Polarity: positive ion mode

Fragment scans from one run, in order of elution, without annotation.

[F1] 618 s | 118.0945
102.0531, 100 / 105.0407, 78 / 113.9664, 72

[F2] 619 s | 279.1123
121.0286, 32 / 129.0794, 15 / 131.9748, 22 / 135.9453, 22 / 148.9907, 23 / 149.0220, 91 / 149.0934, 19 / 150.0266, 16 / 153.0730, 43 / 153.9549, 44 / 154.0993, 14 / 158.9758, 50 / 170.0247, 14 / 173.0518, 44 / 176.9856, 91 / 177.9818, 31 / 178.9753, 14 / 178.9970, 25 / 183.0394, 39 / 194.9935, 28 / 195.9995, 14 / 197.0038, 21 / 201.0487, 31 / 202.9977, 24 / 203.0101, 19 / 206.9608, 14 / 219.0553, 100 / 220.0603, 17

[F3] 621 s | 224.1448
77.0461, 7 / 79.0557, 9 / 91.0544, 87 / 91.8887, 7 / 92.0590, 8 / 93.0702, 86 / 94.0674, 16 / 102.0475, 10 / 103.0530, 8 / 113.9647, 8 / 118.0669, 8 / 119.0485, 19 / 120.0567, 17 / 121.0660, 72 / 122.0691, 7 / 135.0462, 8 / 138.9810, 6 / 143.1207, 7 / 149.0242, 8 / 155.9749, 7 / 162.0923, 6 / 163.0370, 8 / 165.0537, 100 / 165.0761, 12 / 166.0717, 20 / 178.9630, 7 / 185.9455, 7 / 222.1054, 16

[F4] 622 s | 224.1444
78.0436, 5 / 79.0532, 9 / 91.0528, 69 / 91.0731, 6 / 92.0590, 6 / 93.0590, 6 / 93.0703, 45 / 103.0545, 9 / 104.0562, 6 / 104.9811, 5 / 107.0475, 9 / 118.9669, 6 / 119.0470, 4 / 120.0714, 6 / 121.0644, 44 / 139.0280, 6 / 149.0242, 5 / 163.0370, 5 / 165.0545, 100 / 165.0781, 6 / 166.0572, 9 / 175.9653, 7 / 177.9528, 5 / 179.1269, 6 / 206.0852, 6 / 217.8315, 5 / 222.1089, 6 / 224.1448, 18

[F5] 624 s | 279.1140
81.0678, 11 / 115.9474, 12 / 118.9443, 18 / 135.9425, 15 / 148.9881, 27 / 149.0235, 100 / 153.9486, 17 / 154.0765, 22 / 158.9697, 21 / 162.9686, 12 / 165.0034, 13 / 165.0919, 14 / 171.0419, 16 / 173.0519, 16 / 176.9846, 64 / 177.9823, 37 / 178.9979, 46 / 183.0344, 29 / 195.0300, 19 / 195.9673, 12 / 196.0023, 20 / 196.9995, 12 / 201.0452, 24 / 203.0078, 17 / 205.0128, 22 / 219.0585, 33 / 219.0923, 24 / 256.8909, 17

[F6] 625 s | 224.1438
77.0407, 5 / 79.0612, 5 / 91.0548, 73 / 92.0581, 8 / 93.0690, 86 / 94.0807, 5 / 101.0611, 5 / 102.0453, 5 / 103.0561, 11 / 111.9813, 5 / 115.9589, 5 / 118.0337, 6 / 118.9435, 5 / 119.0472, 10 / 119.0604, 5 / 121.0638, 48 / 121.0901, 5 / 143.0877, 5 / 149.0224, 5 / 163.9295, 5 / 165.0538, 100 / 166.0539, 8 / 167.0211, 6 / 179.9843, 6 / 201.9179, 5 / 201.9853, 5 / 220.9787, 6 / 222.0997, 6

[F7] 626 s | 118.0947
77.9327, 59 / 96.0104, 100 / 98.0885, 65 / 105.0376, 85

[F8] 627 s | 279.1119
107.9538, 9 / 121.0294, 15 / 131.9747, 12 / 133.9909, 10 / 135.9399, 20 / 136.9528, 13 / 148.9906, 26 / 149.0232, 100 / 150.0286, 12 / 163.9708, 12 / 171.0426, 17 / 173.0513, 18 / 176.9848, 52 / 177.0064, 15 / 177.9838, 18 / 178.9896, 13 / 179.0017, 23 / 180.0107, 12 / 183.0343, 16 / 194.9975, 23 / 197.0047, 13 / 202.9991, 27 / 205.0134, 11 / 219.0587, 66 / 220.0577, 22 / 236.0342, 17 / 238.0418, 9 / 238.0505, 13

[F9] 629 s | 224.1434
79.0542, 9 / 80.0593, 7 / 81.0347, 6 / 82.0369, 6 / 90.0476, 7 / 91.0548, 60 / 93.0686, 67 / 102.9527, 12 / 119.0522, 12 / 119.1389, 7 / 120.0597, 7 / 120.0680, 7 / 121.0639, 39 / 122.0657, 6 / 148.9678, 12 / 163.0394, 10 / 163.0773, 8 / 165.0561, 100 / 165.0775, 37 / 166.0592, 12 / 169.0790, 6 / 177.0982, 7 / 178.1264, 6 / 179.9822, 6 / 184.9594, 6 / 192.0653, 6 / 205.0624, 6 / 205.0777, 6

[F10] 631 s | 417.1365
93.0442, 27 / 109.0988, 22 / 151.0851, 19 / 156.0704, 19 / 199.1302, 19 / 228.9039, 20 / 237.1244, 23 / 250.9816, 19 / 254.1369, 20 / 270.0909, 19 / 281.0327, 25 / 293.9212, 22 / 296.0839, 20 / 299.1036, 22 / 299.8851, 22 / 308.0599, 31 / 312.0547, 23 / 312.1656, 22 / 315.1003, 30 / 361.0563, 30 / 373.8086, 20 / 385.0759, 100 / 385.1018, 35 / 386.0926, 36 / 399.0942, 59 / 400.0980, 23 / 400.1163, 36 / 400.8961, 22

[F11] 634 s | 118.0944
74.0814, 10 / 85.9396, 51 / 105.0266, 49 / 105.0376, 68 / 106.9445, 47 / 108.9134, 37 / 111.9818, 100 / 113.9598, 46 / 113.9696, 59

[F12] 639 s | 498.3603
118.0869, 3 / 127.0404, 4 / 149.0579, 3 / 159.0295, 4 / 188.9194, 3 / 199.1330, 100 / 215.0344, 3 / 224.1394, 3 / 257.8868, 3 / 259.1692, 5 / 270.8991, 4 / 274.9105, 5 / 275.9134, 4 / 278.9987, 4 / 335.0294, 3 / 352.8310, 3 / 370.7839, 4 / 375.2342, 6 / 383.9063, 3 / 437.8396, 6 / 454.0461, 4 / 463.2886, 13 / 463.3017, 9 / 467.2770, 4 / 469.7986, 4 / 481.3003, 7 / 485.1620, 3 / 498.3569, 3

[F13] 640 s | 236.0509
78.9958, 24 / 103.0545, 21 / 119.0871, 24 / 121.0244, 26 / 122.9688, 27 / 125.0039, 100 / 135.9425, 24 / 136.0068, 23 / 147.0833, 25 / 147.9609, 23 / 151.0267, 27 / 153.9568, 21 / 155.9806, 29 / 164.9693, 50 / 165.0270, 26 / 175.0182, 24 / 175.0376, 49 / 175.0749, 41 / 176.9963, 24 / 177.0819, 21 / 179.9925, 26 / 182.0170, 32 / 192.9680, 22 / 193.0292, 50 / 193.9816, 25 / 197.9288, 25 / 207.0951, 28 / 224.0729, 25

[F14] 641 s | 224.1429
77.0380, 22 / 79.0570, 22 / 80.0579, 7 / 91.0549, 89 / 91.0644, 14 / 92.0546, 8 / 93.0699, 73 / 105.0423, 9 / 118.0952, 7 / 120.0604, 14 / 121.0660, 84 / 122.0809, 9 / 123.0639, 9 / 130.9453, 7 / 153.1942, 7 / 163.0409, 7 / 164.0393, 7 / 165.0547, 100 / 165.0761, 7 / 166.0551, 15 / 166.0639, 10 / 175.9835, 7 / 176.9882, 8 / 178.9876, 7 / 187.9611, 7 / 189.1341, 8 / 209.1512, 7 / 222.1150, 9

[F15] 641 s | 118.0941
103.8501, 20 / 105.0350, 100 / 113.9598, 48

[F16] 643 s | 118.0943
86.0972, 19 / 91.0541, 31 / 94.9484, 19 / 104.0406, 23 / 113.9637, 21 / 118.0956, 100

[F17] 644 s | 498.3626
109.1018, 9 / 136.9940, 2 / 140.0678, 2 / 178.1100, 2 / 192.0950, 2 / 199.1316, 100 / 199.1672, 4 / 200.1362, 7 / 200.1460, 3 / 214.8952, 2 / 230.1703, 3 / 243.1564, 9 / 274.9175, 2 / 275.9057, 2 / 294.8905, 2 / 302.8614, 3 / 324.9050, 2 / 331.2094, 9 / 331.2300, 3 / 376.2420, 5 / 376.2603, 2 / 394.8076, 2 / 426.9169, 2 / 449.9714, 2 / 453.9972, 2 / 463.2937, 13 / 463.3178, 4 / 464.2903, 5

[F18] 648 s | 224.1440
77.0394, 18 / 91.0546, 49 / 91.0702, 6 / 93.0697, 56 / 93.0782, 12 / 93.0974, 6 / 95.0827, 5 / 103.0582, 9 / 107.0490, 5 / 107.0807, 6 / 111.0840, 6 / 115.9639, 6 / 119.0470, 16 / 119.9490, 5 / 120.0781, 6 / 121.0658, 53 / 125.0023, 5 / 132.9644, 10 / 135.9550, 6 / 156.1795, 5 / 163.1492, 9 / 165.0536, 100 / 165.0899, 5 / 166.0571, 12 / 180.1764, 9 / 182.8813, 6 / 185.0157, 6 / 195.9673, 6

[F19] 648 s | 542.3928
109.1017, 6 / 127.1112, 4 / 144.0874, 3 / 173.1076, 3 / 177.1226, 4 / 178.1284, 3 / 199.1339, 100 / 199.1659, 5 / 200.1355, 7 / 201.1333, 5 / 235.1296, 3 / 243.1497, 5 / 251.1562, 3 / 331.2078, 18 / 361.9774, 3 / 365.8249, 3 / 375.2335, 3 / 419.2560, 6 / 427.8980, 4 / 477.8367, 4 / 481.1941, 4 / 481.2947, 4 / 507.3125, 12 / 507.3477, 3 / 507.3894, 5 / 508.3283, 7 / 524.8802, 5 / 524.8867, 3

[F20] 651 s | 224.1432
89.0509, 7 / 91.0540, 100 / 92.0648, 13 / 93.0696, 47 / 94.0733, 7 / 96.9532, 8 / 97.0090, 7 / 102.9504, 5 / 103.0545, 8 / 109.0492, 7 / 118.0486, 5 / 119.0495, 21 / 120.0529, 8 / 121.0652, 48 / 133.9614, 6 / 135.9443, 6 / 145.0187, 7 / 145.0851, 6 / 146.9627, 7 / 155.9749, 5 / 163.0389, 14 / 163.9883, 6 / 165.0533, 87 / 166.0590, 12 / 172.9969, 6 / 178.1305, 6 / 190.9722, 6 / 222.1134, 5

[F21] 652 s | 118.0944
76.0803, 3 / 89.9401, 6 / 96.9577, 5 / 99.9515, 5 / 102.0530, 7 / 105.0391, 8 / 107.0174, 8 / 107.0649, 3 / 111.9829, 7 / 112.9017, 2 / 112.9700, 7 / 113.9680, 5 / 118.0907, 100

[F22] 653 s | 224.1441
77.0393, 8 / 80.0579, 9 / 81.0347, 10 / 91.0536, 30 / 92.0574, 26 / 93.0701, 59 / 94.0629, 8 / 95.0889, 17 / 102.0515, 8 / 103.0545, 8 / 118.0669, 7 / 119.0470, 8 / 119.0604, 8 / 121.0641, 56 / 123.0860, 9 / 133.0064, 8 / 141.9656, 9 / 149.0224, 8 / 154.9861, 8 / 157.9714, 7 / 165.0534, 100 / 166.0551, 8 / 166.0788, 13 / 178.1223, 8 / 178.1407, 8 / 187.9737, 8 / 192.9936, 8 / 200.9771, 8

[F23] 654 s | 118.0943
92.0017, 18 / 95.9459, 88 / 102.8774, 74 / 102.9691, 41 / 102.9955, 56 / 103.0965, 53 / 107.0253, 100 / 110.0217, 88 / 111.1050, 38

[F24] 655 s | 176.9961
89.0798, 10 / 92.9217, 14 / 94.8992, 17 / 106.9414, 15 / 109.0268, 24 / 114.9818, 14 / 118.0885, 17 / 118.9451, 6 / 119.0450, 32 / 120.9234, 15 / 122.1418, 7 / 125.9798, 19 / 131.0837, 19 / 132.9870, 14 / 133.0134, 17 / 133.9313, 13 / 137.0403, 100 / 139.0171, 23 / 152.0632, 19 / 153.9379, 34 / 164.9837, 17 / 166.0255, 20

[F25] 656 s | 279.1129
106.9857, 8 / 122.9977, 10 / 129.0759, 9 / 135.1183, 12 / 136.9526, 17 / 149.0217, 84 / 149.1308, 8 / 149.9919, 10 / 153.9556, 23 / 158.9763, 10 / 159.9666, 12 / 167.0330, 8 / 167.9899, 13 / 171.0364, 12 / 173.0472, 11 / 176.9814, 100 / 177.9808, 25 / 183.0382, 21 / 188.9277, 9 / 194.9970, 14 / 196.0155, 11 / 201.0443, 17 / 203.0012, 9 / 208.8966, 8 / 219.0124, 8 / 219.0553, 39 / 230.9257, 9 / 255.8823, 8

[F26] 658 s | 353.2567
105.0690, 73 / 149.9957, 51 / 163.0780, 53 / 171.0974, 64 / 178.9753, 62 / 180.0952, 53 / 186.9907, 51 / 188.9825, 60 / 191.9678, 96 / 211.1506, 71 / 214.8975, 58 / 214.9356, 60 / 217.8699, 91 / 224.1440, 62 / 227.0387, 84 / 235.0193, 58 / 241.9171, 56 / 248.9582, 60 / 277.8824, 69 / 286.8910, 87 / 288.8701, 67 / 298.3416, 67 / 306.9110, 62 / 308.2239, 60 / 309.9193, 56 / 310.9146, 67 / 312.0223, 100 / 314.9359, 58

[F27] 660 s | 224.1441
91.0539, 62 / 91.0673, 8 / 92.9010, 7 / 93.0689, 55 / 94.1000, 9 / 95.0498, 8 / 97.1040, 8 / 102.1072, 7 / 103.0544, 31 / 105.0439, 7 / 105.9464, 8 / 108.9629, 8 / 117.9821, 7 / 119.0136, 8 / 119.0455, 19 / 121.0670, 56 / 123.0096, 7 / 130.0273, 8 / 135.0444, 8 / 145.0611, 8 / 149.9807, 7 / 160.0059, 8 / 161.9695, 10 / 162.0358, 8 / 165.0558, 100 / 178.9876, 8 / 185.0219, 7 / 200.9641, 8

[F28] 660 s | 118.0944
72.9382, 52 / 91.0541, 43 / 98.9074, 41 / 105.0391, 100

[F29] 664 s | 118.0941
72.9395, 42 / 76.9359, 54 / 103.0700, 56 / 107.0617, 12 / 111.0211, 61 / 113.9500, 20 / 113.9628, 100

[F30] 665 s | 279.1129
105.0407, 11 / 130.9803, 16 / 136.9568, 14 / 147.0815, 11 / 149.0230, 66 / 153.9530, 13 / 154.9661, 20 / 158.9757, 26 / 163.9773, 14 / 168.0832, 11 / 171.0378, 17 / 173.0513, 10 / 176.9832, 92 / 177.9794, 57 / 179.0000, 45 / 183.0345, 34 / 194.9944, 20 / 201.0414, 13 / 201.0493, 12 / 210.9227, 12 / 219.0581, 100 / 222.0222, 11 / 224.9445, 11 / 226.8897, 16 / 236.0303, 18 / 238.0535, 16 / 238.0918, 15 / 254.9648, 11

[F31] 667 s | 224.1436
77.0393, 5 / 79.0530, 5 / 91.0533, 75 / 93.0699, 100 / 95.0453, 13 / 97.0090, 6 / 97.9354, 6 / 103.0561, 18 / 107.0617, 6 / 110.0619, 8 / 114.9542, 9 / 118.9435, 6 / 118.9869, 5 / 119.0453, 7 / 120.0429, 5 / 121.0650, 43 / 122.0708, 7 / 123.0231, 8 / 145.0870, 8 / 146.0640, 7 / 152.0028, 8 / 155.9738, 10 / 163.0155, 6 / 165.0547, 100 / 166.0594, 17 / 181.0106, 6 / 187.9926, 10 / 224.1401, 27

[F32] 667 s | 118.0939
72.9382, 26 / 100.0893, 32 / 102.0561, 24 / 105.0404, 100

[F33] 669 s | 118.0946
71.9337, 100 / 86.9273, 21 / 100.9396, 64 / 113.9647, 33 / 115.8617, 23 / 115.9425, 46

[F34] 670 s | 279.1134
93.0693, 11 / 114.9884, 11 / 116.9601, 12 / 118.9468, 11 / 149.0229, 60 / 150.0277, 23 / 153.9571, 25 / 158.9870, 11 / 160.9891, 12 / 161.0668, 12 / 173.0513, 23 / 176.9703, 16 / 176.9847, 98 / 176.9964, 25 / 177.9749, 19 / 179.0003, 23 / 194.9892, 11 / 200.0007, 12 / 203.0004, 28 / 203.0221, 16 / 205.0120, 12 / 208.1428, 11 / 216.9973, 17 / 219.0573, 100 / 220.0359, 16 / 237.9265, 11 / 238.0517, 26 / 255.9178, 13

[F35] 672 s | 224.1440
90.0432, 5 / 91.0535, 26 / 91.0623, 6 / 92.0583, 7 / 92.0678, 4 / 93.0699, 56 / 94.0725, 14 / 96.0509, 4 / 102.0438, 5 / 103.0523, 10 / 119.0505, 23 / 121.0641, 29 / 121.0765, 9 / 122.0678, 9 / 138.0658, 4 / 148.9607, 4 / 155.9959, 4 / 156.9955, 5 / 164.9660, 4 / 165.0568, 100 / 165.0801, 5 / 166.0552, 20 / 167.0587, 4 / 169.9879, 6 / 184.9698, 4 / 184.9886, 5 / 205.1457, 5 / 206.0830, 5

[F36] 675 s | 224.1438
77.0438, 12 / 82.0369, 5 / 84.9603, 5 / 91.0556, 39 / 91.0834, 6 / 92.9025, 5 / 93.0720, 54 / 94.0748, 6 / 103.0530, 5 / 105.0423, 7 / 114.9572, 5 / 118.0636, 5 / 119.0470, 5 / 121.0294, 6 / 121.0581, 9 / 121.0707, 23 / 131.0469, 5 / 132.9675, 6 / 145.0630, 6 / 149.0244, 10 / 163.0380, 9 / 165.0539, 100 / 165.0695, 13 / 166.0553, 11 / 166.9440, 5 / 183.9366, 6 / 185.0011, 7 / 207.0775, 8

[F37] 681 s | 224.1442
79.0540, 15 / 79.0666, 6 / 91.0551, 61 / 92.0590, 6 / 93.0702, 100 / 93.0915, 7 / 103.0514, 12 / 110.9131, 6 / 115.0064, 6 / 119.0488, 16 / 121.0640, 47 / 121.0749, 11 / 121.0867, 7 / 138.9558, 6 / 149.0241, 23 / 151.1886, 6 / 153.0748, 7 / 155.9749, 6 / 161.9695, 6 / 163.0361, 10 / 165.0543, 86 / 177.9691, 6 / 179.1248, 9 / 200.9554, 6 / 204.0859, 6 / 207.1436, 6 / 216.9174, 6 / 222.1134, 10

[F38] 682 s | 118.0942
76.9319, 50 / 103.0592, 71 / 105.0376, 100 / 112.9570, 66 / 113.9696, 58

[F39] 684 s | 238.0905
89.9662, 40 / 118.9485, 42 / 135.0533, 49 / 136.9528, 43 / 148.9775, 57 / 149.0186, 43 / 149.0635, 40 / 162.9666, 40 / 176.9853, 100 / 180.0439, 52 / 183.0138, 42 / 183.9698, 48 / 184.9948, 40 / 189.0709, 45 / 190.0700, 45 / 194.9550, 51 / 194.9958, 63 / 197.0167, 40 / 206.9299, 42 / 214.9221, 51 / 215.0658, 49 / 219.1257, 40 / 220.0626, 49 / 229.0658, 87 / 229.7547, 58 / 230.0565, 45 / 232.0903, 60 / 236.1236, 87

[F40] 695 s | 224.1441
79.0539, 22 / 80.0593, 11 / 90.0490, 8 / 91.0468, 9 / 91.0561, 50 / 93.0710, 100 / 103.0521, 15 / 103.0701, 9 / 105.0705, 8 / 114.9523, 8 / 116.9750, 9 / 118.0420, 11 / 120.0496, 8 / 121.0650, 57 / 136.0496, 8 / 152.9650, 8 / 161.9676, 9 / 163.0389, 8 / 165.0368, 11 / 165.0537, 86 / 165.0874, 19 / 166.0433, 10 / 166.0612, 24 / 175.9856, 9 / 176.0932, 9 / 181.9922, 8 / 194.1074, 8 / 224.1424, 20

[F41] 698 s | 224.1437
77.0407, 6 / 90.9037, 4 / 91.0542, 51 / 91.0692, 16 / 91.0950, 5 / 93.0930, 4 / 99.9439, 5 / 103.0576, 5 / 107.0525, 12 / 115.0557, 5 / 119.0512, 11 / 120.1033, 7 / 121.0644, 34 / 136.9636, 5 / 138.0640, 5 / 161.9656, 5 / 163.0213, 6 / 165.0551, 100 / 166.0584, 16 / 166.0847, 7 / 171.0033, 5 / 177.9630, 6 / 178.0876, 6 / 186.9509, 5 / 200.0363, 5 / 207.0907, 6 / 212.9227, 5 / 216.9692, 5

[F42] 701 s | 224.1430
79.0495, 17 / 79.0560, 14 / 91.0549, 72 / 93.0695, 75 / 102.0438, 10 / 103.0530, 6 / 105.0690, 9 / 116.9716, 7 / 118.9435, 9 / 119.0453, 7 / 121.0647, 75 / 121.0839, 13 / 128.9542, 8 / 132.9587, 7 / 134.0111, 7 / 163.0389, 22 / 163.0878, 8 / 165.0543, 100 / 165.0729, 19 / 165.0889, 10 / 166.0788, 9 / 166.9994, 8 / 172.9707, 7 / 177.0758, 7 / 194.9315, 7 / 196.9393, 7 / 222.1180, 7 / 224.1466, 30

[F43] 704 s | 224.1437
79.0530, 14 / 91.0531, 52 / 91.0629, 7 / 92.0560, 6 / 93.0575, 7 / 93.0729, 59 / 94.0421, 6 / 94.0710, 11 / 103.0551, 18 / 105.0470, 7 / 110.1052, 6 / 114.9556, 7 / 119.0482, 23 / 121.0641, 35 / 121.0678, 28 / 129.9941, 6 / 135.9711, 6 / 165.0565, 100 / 166.0571, 6 / 177.9589, 8 / 180.1753, 12 / 187.9612, 7 / 189.9771, 6 / 195.0940, 7 / 200.9771, 8 / 217.9557, 8 / 220.8968, 7 / 222.1248, 9

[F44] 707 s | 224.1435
79.0523, 15 / 91.0541, 76 / 91.0647, 12 / 93.0705, 46 / 93.0728, 51 / 94.0718, 7 / 95.9519, 7 / 104.0562, 8 / 114.9474, 9 / 117.9871, 6 / 119.0520, 12 / 120.0613, 7 / 121.0662, 56 / 155.9779, 12 / 159.1183, 8 / 163.0350, 8 / 164.0412, 6 / 165.0532, 100 / 165.0722, 14 / 165.0958, 6 / 168.0733, 7 / 173.9768, 6 / 178.1244, 6 / 179.9576, 7 / 183.9740, 6 / 184.9261, 6 / 194.9636, 7 / 200.9727, 7

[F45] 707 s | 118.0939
98.9866, 68 / 105.0376, 100 / 108.0810, 22 / 113.9680, 43

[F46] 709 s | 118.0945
72.0272, 14 / 91.0585, 33 / 95.9519, 54 / 102.0546, 63 / 103.0918, 79 / 105.0250, 81 / 108.0238, 63 / 112.0445, 77 / 113.9629, 100

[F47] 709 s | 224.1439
79.0535, 14 / 91.0541, 61 / 92.0592, 25 / 93.0706, 49 / 114.9556, 9 / 119.0497, 20 / 121.0659, 61 / 122.0606, 12 / 122.0691, 17 / 122.0894, 9 / 135.0569, 10 / 138.0550, 10 / 148.9648, 14 / 149.0261, 11 / 151.0399, 11 / 155.0196, 19 / 165.0537, 100 / 166.0555, 34 / 167.0737, 24 / 171.0163, 12 / 194.0827, 17 / 195.0909, 57 / 196.9758, 14 / 199.0027, 11 / 207.0931, 17 / 208.0987, 10 / 209.0803, 13 / 224.1426, 34

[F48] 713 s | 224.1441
91.0546, 69 / 93.0699, 50 / 95.0456, 17 / 103.0554, 11 / 119.0492, 27 / 121.0655, 62 / 137.0078, 14 / 151.0264, 26 / 155.0198, 11 / 161.9753, 12 / 165.0555, 100 / 167.0586, 13 / 167.0737, 11 / 169.0348, 54 / 169.0588, 22 / 171.0128, 30 / 171.0267, 19 / 171.0445, 15 / 195.0874, 19 / 195.0980, 15 / 196.9753, 39 / 197.9729, 13 / 198.9535, 16 / 209.0181, 29 / 209.0333, 18 / 211.0161, 11 / 214.9738, 12 / 214.9870, 32

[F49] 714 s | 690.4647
118.0883, 6 / 168.0598, 4 / 183.0833, 34 / 183.1052, 5 / 184.0855, 4 / 201.0922, 100 / 201.1211, 9 / 201.1455, 3 / 202.0962, 18 / 245.0772, 2 / 548.9182, 2 / 628.3934, 6 / 628.4160, 13 / 629.4304, 4 / 646.4303, 11 / 647.4373, 5 / 672.4128, 3 / 690.4631, 5

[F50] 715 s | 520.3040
91.0512, 13 / 92.9025, 12 / 109.1036, 12 / 122.0826, 11 / 147.9814, 11 / 159.1087, 11 / 162.1352, 11 / 168.0058, 12 / 171.0594, 15 / 184.0693, 21 / 184.0819, 11 / 213.8891, 14 / 219.2096, 13 / 260.0547, 12 / 274.9327, 12 / 283.0894, 13 / 300.0823, 12 / 325.1075, 15 / 335.2585, 100 / 336.2610, 34 / 377.3181, 12 / 399.1754, 12 / 411.8665, 13 / 414.9292, 12 / 451.0177, 13 / 481.0201, 12 / 490.2262, 12 / 492.1193, 11

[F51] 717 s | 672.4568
102.0623, 6 / 118.0836, 7 / 125.0999, 7 / 143.0252, 10 / 202.1224, 7 / 205.1260, 7 / 250.2037, 7 / 253.8929, 6 / 301.1030, 10 / 412.7586, 6 / 488.2597, 13 / 610.3625, 7 / 610.4010, 75 / 610.4517, 8 / 610.4983, 8 / 611.4098, 20 / 611.4374, 15 / 612.4022, 7 / 624.1246, 6 / 628.3666, 10 / 628.4158, 100 / 629.4089, 28 / 629.4321, 21 / 629.4556, 6 / 630.4061, 13 / 630.4484, 7 / 638.7068, 12 / 660.7645, 6
